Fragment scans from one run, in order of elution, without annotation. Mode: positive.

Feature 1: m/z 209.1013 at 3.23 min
mz,intensity
91.0532,5
104.0485,16
115.0514,9
118.0570,5
129.0470,5
131.0608,100
132.0325,4
132.0647,10
140.0468,9
143.0582,7
145.0743,7
146.0885,7
157.0755,6
160.0908,4
167.0594,20
168.0711,9
169.0688,4
170.0765,6
180.0940,5
183.0819,12
184.0874,33
185.0661,6
193.0636,7
194.0712,33
195.0779,22
196.0767,8
207.0870,4

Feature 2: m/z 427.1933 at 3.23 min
mz,intensity
131.0605,100
132.0628,14
145.0760,5
175.0878,9

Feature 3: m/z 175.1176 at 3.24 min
mz,intensity
119.0597,7
131.0602,25
132.0685,100
133.0712,9
145.0763,13

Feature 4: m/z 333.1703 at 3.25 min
mz,intensity
132.0693,5
173.1079,50
174.1105,6
201.1034,51
202.1061,6
219.1143,10
287.1771,29
288.1806,4
315.1716,100
316.1750,19
317.1772,4

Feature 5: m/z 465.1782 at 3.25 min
mz,intensity
147.0879,4
279.1380,4
349.1835,17
350.1778,8
363.1597,6
389.1679,4
395.1861,4
407.1887,100
408.1969,30
409.1968,11
447.2289,4
463.2437,4

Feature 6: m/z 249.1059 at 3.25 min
mz,intensity
104.0477,7
118.0553,8
119.0593,22
131.0596,47
132.0677,30
133.0742,8
145.0757,26
146.0825,10
159.0942,9
160.0968,6
161.0664,7
181.0732,11
187.1267,11
189.1040,7
201.0997,10
203.1122,7
207.0816,8
208.0863,29
209.0892,8
221.0977,8
222.1039,10
229.0918,7
229.1700,8
231.1447,8
233.0838,11
234.0914,100
235.0921,15
247.1452,11

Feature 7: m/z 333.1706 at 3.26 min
mz,intensity
173.1082,56
174.1102,5
201.1039,56
202.1061,8
219.1132,8
287.1772,31
288.1804,7
315.1251,4
315.1716,100
316.1734,20

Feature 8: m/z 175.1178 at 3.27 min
mz,intensity
119.0594,6
131.0598,28
132.0683,100
133.0716,7
145.0759,14
146.0821,5

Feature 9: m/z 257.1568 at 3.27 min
mz,intensity
119.0583,19
131.0602,100
132.0675,71
132.9574,10
133.0738,33
145.0762,31
146.0791,8
158.0883,9
159.0913,13
171.0567,16
171.0918,38
172.0985,12
173.0697,9
182.0817,9
183.0931,11
184.0985,12
185.1073,24
186.1148,11
187.1243,81
188.1289,13
197.1064,14
199.1226,41
213.1418,18
215.1552,10
239.1196,15
239.1566,14
240.1298,9
241.1700,12

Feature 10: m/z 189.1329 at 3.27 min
mz,intensity
119.0603,19
131.0582,33
132.0682,100
133.0738,10
134.0785,4
145.0757,31
146.0821,8
147.0881,9
150.9675,4
156.0569,4
159.0920,11
171.1007,4
173.1087,9
175.0931,7
187.1200,8

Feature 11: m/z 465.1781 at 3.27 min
mz,intensity
93.0557,9
127.1160,10
133.0784,20
155.0038,10
169.0493,9
171.0912,10
175.1237,16
183.0742,8
187.0557,8
191.0752,10
203.1215,9
211.1048,9
235.1156,9
245.1225,9
259.1442,14
261.0052,17
281.1315,11
290.1736,9
334.0414,9
345.1442,11
349.1795,27
368.6957,9
389.1715,10
398.6674,10
407.1920,100
407.2498,14
408.1962,22
421.2207,9

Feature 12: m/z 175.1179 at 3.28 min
mz,intensity
119.0600,8
131.0603,34
132.0685,100
133.0721,13
145.0757,16
146.0827,5
156.0685,5
157.0757,9

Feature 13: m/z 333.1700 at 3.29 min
mz,intensity
119.0582,7
131.0617,9
132.0694,11
133.0753,17
155.0598,6
171.0924,5
172.1001,8
173.0719,6
173.1076,29
174.1130,10
185.1052,6
197.0729,5
201.1034,43
201.1397,5
202.1074,5
202.1397,7
215.1203,7
219.1161,6
229.1374,16
257.1345,6
260.0756,5
287.1781,16
288.1754,8
297.1591,7
313.1859,5
315.1237,9
315.1720,100
316.1756,15

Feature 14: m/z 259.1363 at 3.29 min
mz,intensity
119.0598,15
131.0615,10
132.0664,20
133.0757,19
145.0760,10
146.0813,4
156.0658,4
159.0931,4
161.0712,6
171.0538,4
171.0924,100
172.0965,13
174.0798,5
183.0948,5
184.1020,4
185.1085,30
186.1141,5
187.1227,6
195.0852,5
199.1229,7
213.1395,4
229.0983,7
241.1333,6
257.1681,8

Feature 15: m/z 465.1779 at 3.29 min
mz,intensity
104.9302,16
145.0780,19
147.0896,21
149.0799,15
153.0533,22
153.1796,16
169.0571,14
189.1434,26
199.1189,13
223.0669,13
226.1455,17
241.1363,14
242.0933,15
246.0481,13
250.1231,14
259.1450,20
261.1296,14
262.1429,15
263.1309,30
289.1178,13
289.9909,14
301.1200,17
349.1793,18
379.1085,15
407.1914,100
412.9806,16
419.1856,22
445.2272,21

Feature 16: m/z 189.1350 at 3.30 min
mz,intensity
119.0604,8
131.0609,32
132.0696,100
133.0721,17
145.0768,22
146.0823,5

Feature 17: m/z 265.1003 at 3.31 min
mz,intensity
119.0603,100
129.0465,19
130.0491,18
131.0628,52
132.0674,41
135.0922,79
136.0949,39
144.0669,24
145.0758,35
147.0540,50
148.0603,20
149.0192,21
156.0700,29
157.0772,19
169.0782,30
173.0713,28
174.0798,64
175.0783,37
183.0945,25
186.0754,30
201.1055,33
208.0877,20
221.0996,25
247.0982,65
248.1039,55
249.1044,18
263.0942,25
263.1270,52

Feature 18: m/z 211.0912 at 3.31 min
mz,intensity
107.0595,14
107.1027,17
110.0757,23
131.0607,23
132.0662,20
136.1052,14
137.1094,15
139.0845,26
143.0586,18
147.0925,35
149.0726,21
149.1035,26
151.0901,13
153.0418,16
155.0460,15
157.0808,27
163.0878,18
167.0601,53
167.1264,18
168.1205,19
179.1170,37
183.0782,32
184.0883,100
185.0913,17
193.0657,42
194.0739,90
195.0795,44
196.0814,17

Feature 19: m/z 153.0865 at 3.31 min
mz,intensity
103.0388,6
110.0395,5
111.0489,8
123.0469,6
130.0546,7
131.0352,4
131.0606,100
132.0691,8
138.0676,10
141.0426,6
145.0757,6

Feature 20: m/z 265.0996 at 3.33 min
mz,intensity
107.0587,18
119.0607,49
132.0673,18
133.0762,100
145.0751,32
146.0833,16
147.0534,24
147.0902,19
157.0758,23
158.0801,18
159.0927,19
160.1008,19
169.0762,20
173.0651,19
174.0804,39
175.0809,21
183.0862,24
185.1074,30
191.0176,17
199.1171,17
203.1164,28
221.1142,19
247.0996,22
248.1073,33
249.1034,45
250.1137,16
263.0891,23
263.1272,62

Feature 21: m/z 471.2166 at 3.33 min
mz,intensity
131.0602,100
132.0636,11
175.0862,9

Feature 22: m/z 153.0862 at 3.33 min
mz,intensity
78.0826,5
94.0637,4
97.0398,12
104.0417,4
105.0479,5
107.9999,5
111.0484,9
111.0656,5
125.9728,4
126.1246,5
129.0492,5
130.0532,5
131.0605,100
132.0670,7
133.0769,5
137.0623,4
138.0693,12
145.0754,14
146.0747,4
151.1094,5

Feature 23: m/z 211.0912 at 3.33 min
mz,intensity
92.9656,8
103.0705,9
123.0760,9
131.0601,25
132.0696,10
133.0687,8
140.0490,9
142.0576,13
144.0707,11
145.0758,13
150.0942,12
154.0472,9
155.8816,8
157.0751,22
160.0959,8
167.0611,37
168.0641,15
169.0780,15
170.0699,19
183.0799,23
184.0870,79
185.0909,11
194.0733,100
195.0793,40
195.1102,14
196.0733,11
197.1069,9
208.1194,8

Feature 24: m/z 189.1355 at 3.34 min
mz,intensity
119.0604,9
131.0609,28
132.0695,100
133.0724,14
145.0769,21
146.0826,5

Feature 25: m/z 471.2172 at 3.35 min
mz,intensity
131.0603,100
132.0638,15
175.0863,4

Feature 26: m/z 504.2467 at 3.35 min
mz,intensity
103.0377,100
103.0748,10
104.0407,4
131.0690,11
132.0748,4
133.0851,24
147.0647,31
147.1018,7
148.0699,4
163.0950,8
175.0966,10
175.1174,6
177.1120,9
178.1212,5
189.1374,18
191.0925,19
207.1233,19
221.1399,4
235.1182,17
263.1387,4
289.0668,4
295.1748,4
323.1722,6
383.2122,4
441.2392,6
451.2094,9
487.2346,7
488.2417,4

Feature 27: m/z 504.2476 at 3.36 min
mz,intensity
103.0377,100
103.0765,6
104.0421,6
121.0860,10
131.0717,7
133.0858,13
147.0661,14
147.0977,10
148.0686,4
163.0955,13
175.1000,5
177.1117,8
189.1397,9
207.1265,6
235.1173,10
251.1549,6
279.1404,5
323.1768,4
393.1985,4
429.2346,4
451.2116,7
487.2385,5

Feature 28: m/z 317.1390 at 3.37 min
mz,intensity
133.0751,6
171.0926,11
185.1073,7
186.1159,5
229.1347,100
230.1384,16
301.1480,6

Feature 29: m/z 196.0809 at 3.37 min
mz,intensity
92.0466,6
107.0604,8
121.0094,8
128.0463,10
131.0599,21
132.0674,34
133.0742,8
138.0943,5
142.0659,6
143.0621,8
145.0753,20
152.0506,9
153.0433,9
155.0603,11
156.0672,9
157.0769,14
159.0912,12
168.0712,16
169.0769,100
170.0809,20
172.0902,6
179.0616,47
180.0645,18
181.0715,8
183.0821,23
190.0871,8
191.0978,9
194.0766,7

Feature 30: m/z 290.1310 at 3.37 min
mz,intensity
119.0595,33
123.0789,20
131.0597,38
132.0671,47
133.0762,33
145.0761,94
146.0750,20
147.0559,46
168.0656,18
169.0752,25
171.0935,33
172.0896,20
173.0706,18
185.1007,21
192.0715,20
197.0739,19
198.0997,33
199.0850,34
207.0898,46
211.1241,20
213.1388,21
217.0955,29
247.0990,54
253.1311,21
257.1684,38
271.0602,36
273.1137,100
274.1141,19

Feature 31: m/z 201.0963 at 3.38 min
mz,intensity
92.0468,5
98.9722,5
119.0600,19
131.0605,11
132.0679,20
143.0609,5
145.0753,7
157.0767,45
158.0834,30
159.0928,100
160.0954,9
183.0916,11

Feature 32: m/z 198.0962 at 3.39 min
mz,intensity
118.0508,10
119.0593,28
131.0607,50
132.0678,93
133.0718,9
143.0616,11
144.0705,18
145.0752,43
146.0806,13
155.0603,10
156.0680,34
157.0746,55
158.0827,19
159.0920,68
168.0704,23
169.0758,37
170.0763,14
171.0914,20
172.0913,13
179.0614,27
180.0650,11
181.0766,16
182.0792,29
183.0804,43
190.0875,16
194.0798,10
195.0862,17
196.0876,100

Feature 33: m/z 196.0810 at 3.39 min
mz,intensity
92.0483,12
107.0587,15
119.0600,30
130.0631,10
131.0586,100
132.0678,91
133.0701,26
143.0589,13
145.0751,49
146.0811,14
147.0918,15
155.0623,12
156.0686,45
157.0758,45
158.0824,16
168.0678,20
169.0757,66
170.0768,31
171.0885,39
172.0877,15
175.0652,9
179.0610,39
180.0643,14
181.0742,18
182.0825,43
183.0815,50
190.0880,36
194.0802,14

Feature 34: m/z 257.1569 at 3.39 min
mz,intensity
98.9761,12
107.0847,7
114.9445,18
131.0599,78
132.0674,100
132.9583,19
133.0736,28
142.9559,7
145.0754,27
146.0839,18
150.9704,7
156.0699,8
158.9443,9
171.0912,23
173.1060,10
173.9601,7
183.0930,13
184.0955,12
185.1078,14
186.1176,9
187.1237,14
197.1070,7
199.1240,35
209.1047,8
210.1046,15
215.1541,23
239.1591,18
247.0378,9

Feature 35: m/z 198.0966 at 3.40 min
mz,intensity
98.9750,9
107.0609,8
118.0517,11
119.0596,10
131.0591,54
132.0678,100
133.0711,19
143.0604,12
145.0763,46
156.0670,19
157.0778,31
158.0833,20
159.0921,17
168.0673,19
169.0771,25
170.0749,17
171.0884,13
179.0616,10
181.0751,21
182.0802,21
183.0805,42
184.0867,9
190.0876,19
191.0906,9
193.0740,9
194.0803,8
195.0876,13
196.0889,42

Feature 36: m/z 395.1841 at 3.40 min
mz,intensity
134.0808,27
145.0782,98
146.0792,26
147.0894,31
159.0916,27
171.0920,100
172.0899,52
196.0856,26
198.1113,34
223.0962,37
234.1016,46
236.1120,27
241.1317,34
246.0979,46
247.1049,29
248.1125,46
250.1225,79
251.1271,99
259.1454,54
260.1332,32
262.1296,29
263.1282,99
264.1354,37
277.1440,83
289.1444,27
380.1749,78
381.1768,33
393.1824,28

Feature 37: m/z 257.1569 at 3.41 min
mz,intensity
123.0781,24
131.0597,57
132.0679,100
132.9576,41
133.0760,65
145.0790,36
146.0870,24
150.9674,19
156.0740,25
158.0180,18
159.0919,19
171.0922,26
172.0972,25
173.1053,22
175.1270,23
182.0838,19
183.0924,28
185.1057,28
187.1209,22
196.0790,23
197.1044,29
199.1219,34
213.1017,20
213.1415,20
215.1539,26
237.0975,30
239.1176,23
241.1647,48

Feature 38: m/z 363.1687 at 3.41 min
mz,intensity
119.0611,9
131.0609,6
133.0759,12
145.0762,24
159.0925,4
172.1005,6
173.1080,14
175.0891,5
181.0772,5
183.0931,16
195.0925,36
196.0965,14
197.1086,8
201.1014,32
202.1076,6
211.1247,16
212.1288,7
213.1047,10
215.1179,8
219.1144,100
220.1163,20
229.1330,5
243.1217,6
301.1432,6
327.1592,11
343.1872,9
345.1715,6
361.2001,18

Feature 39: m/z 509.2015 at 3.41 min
mz,intensity
119.0587,20
147.0968,19
157.0755,20
178.1084,20
182.0821,22
202.9902,22
203.0809,20
211.1020,26
236.0972,21
252.1114,19
253.1073,31
256.1756,21
259.1440,23
264.1428,22
271.0817,28
271.1494,27
291.1704,19
301.1355,19
315.0386,28
370.9826,18
393.2101,42
410.1524,18
430.1237,19
448.1689,21
451.2122,100
452.2157,23
495.2375,19
502.6956,19

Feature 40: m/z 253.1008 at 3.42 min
mz,intensity
184.0878,7
194.0741,4
211.0990,100
212.0993,13
235.0993,20

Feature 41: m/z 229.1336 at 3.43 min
mz,intensity
99.0958,32
113.9660,28
113.9915,28
119.0653,30
130.0497,41
131.0589,100
132.0684,69
133.0778,76
140.0524,28
145.0758,79
145.1104,29
157.0775,38
158.0845,35
159.0257,33
159.0609,35
161.0786,28
162.0872,29
169.0773,50
182.0838,42
184.0859,41
198.1121,29
213.0922,29
214.1031,28
214.1235,34
220.0964,44
222.1031,29
225.1150,33
227.0946,29

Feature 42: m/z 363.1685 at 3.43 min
mz,intensity
132.0685,6
133.0729,9
145.0746,23
146.0834,6
159.0918,6
170.0808,5
171.0890,5
173.1066,20
175.0943,5
183.0950,10
185.1047,7
195.0934,25
196.0981,7
197.1083,8
201.1033,26
202.1091,6
205.0961,9
209.0968,8
211.1233,15
213.1000,7
219.1137,100
220.1160,10
229.1310,8
236.1083,10
327.1613,9
343.1879,11
345.1708,7
361.2046,13

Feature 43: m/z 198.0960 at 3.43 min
mz,intensity
98.9724,14
105.0566,11
119.0606,31
130.0597,20
131.0599,65
132.0675,100
133.0739,15
143.0577,13
144.0669,15
145.0744,63
147.0888,17
156.0665,46
157.0736,38
159.0909,29
168.0703,12
169.0741,63
170.0727,13
171.0917,31
172.0902,24
173.0755,11
173.1075,21
181.0770,30
183.0845,18
184.0874,15
193.0755,12
194.0799,16
195.0900,22
196.0886,38

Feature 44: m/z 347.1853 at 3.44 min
mz,intensity
119.0591,4
131.0601,5
132.0680,13
133.0747,10
145.0764,11
146.0828,6
159.0931,5
175.0875,27
187.1238,32
188.1279,6
215.1186,45
216.1214,7
229.1350,5
233.1300,13
301.1909,13
302.2033,5
311.1781,7
329.1859,100
330.1899,25

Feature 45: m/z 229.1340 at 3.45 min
mz,intensity
47.9817,44
119.9183,70
131.0601,96
132.0677,45
133.0726,89
134.0418,45
145.0743,60
146.0803,68
150.0382,45
150.9701,45
157.0745,73
158.0661,45
159.0923,98
161.0761,58
169.0744,100
173.1044,73
181.0759,48
183.0920,64
185.0679,78
186.0724,53
188.1372,49
196.0943,51
213.0309,47
213.1066,77
213.1308,55
222.0873,48
223.0969,61
225.1181,45

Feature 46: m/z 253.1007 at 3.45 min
mz,intensity
184.0861,6
210.0941,6
211.0992,100
212.1008,14
235.0997,20
236.1022,5

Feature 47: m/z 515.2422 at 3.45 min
mz,intensity
131.0602,100
132.0641,8
211.0940,5

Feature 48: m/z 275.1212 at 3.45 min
mz,intensity
107.0586,8
119.0600,19
129.0442,17
130.0667,8
131.0602,26
132.0681,24
132.9585,16
133.0753,19
145.0761,33
146.0829,7
157.0764,91
158.0803,16
159.0920,19
161.0716,11
170.0856,10
183.0883,12
191.9730,9
201.1027,7
203.1137,8
211.1214,10
227.1536,10
229.1000,8
229.1780,11
241.1333,13
255.1453,11
255.1752,7
257.1296,9
273.1674,100

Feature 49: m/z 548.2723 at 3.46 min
mz,intensity
103.0373,100
103.0736,6
104.0440,6
119.0729,6
121.0875,5
131.0729,13
133.0846,26
134.0896,6
143.0739,7
147.0639,35
147.1006,5
148.0723,6
163.0971,12
165.1130,9
175.0977,18
177.1113,15
191.0914,13
192.0934,6
207.1250,16
209.1416,7
235.1164,19
251.1779,5
279.1408,10
295.1692,6
315.0197,7
485.2651,8
495.2411,11
532.2707,5

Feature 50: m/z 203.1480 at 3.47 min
mz,intensity
119.0584,4
131.0601,22
132.0676,5
133.0762,6
145.0764,100
146.0835,49
147.0858,7
158.0842,7
159.0928,4

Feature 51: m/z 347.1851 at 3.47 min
mz,intensity
110.0681,20
131.0623,24
132.0677,79
133.0741,75
141.0710,27
145.0744,29
146.0868,28
160.0969,21
175.0879,64
183.0907,31
184.0939,25
185.1063,27
187.1262,22
197.1153,20
201.1501,21
203.1548,22
215.1194,59
221.1062,22
279.1546,27
287.2028,24
301.1887,26
311.1844,23
327.1963,27
329.1357,23
329.1854,100
345.1290,31
345.1693,27
345.1781,20

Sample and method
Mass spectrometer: impact
Preparation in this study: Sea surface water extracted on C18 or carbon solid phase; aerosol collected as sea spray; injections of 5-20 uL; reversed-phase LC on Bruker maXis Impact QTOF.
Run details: extract: aerosol headspace collection; material: sea spray aerosol; method: injection 10 uL
Dataset: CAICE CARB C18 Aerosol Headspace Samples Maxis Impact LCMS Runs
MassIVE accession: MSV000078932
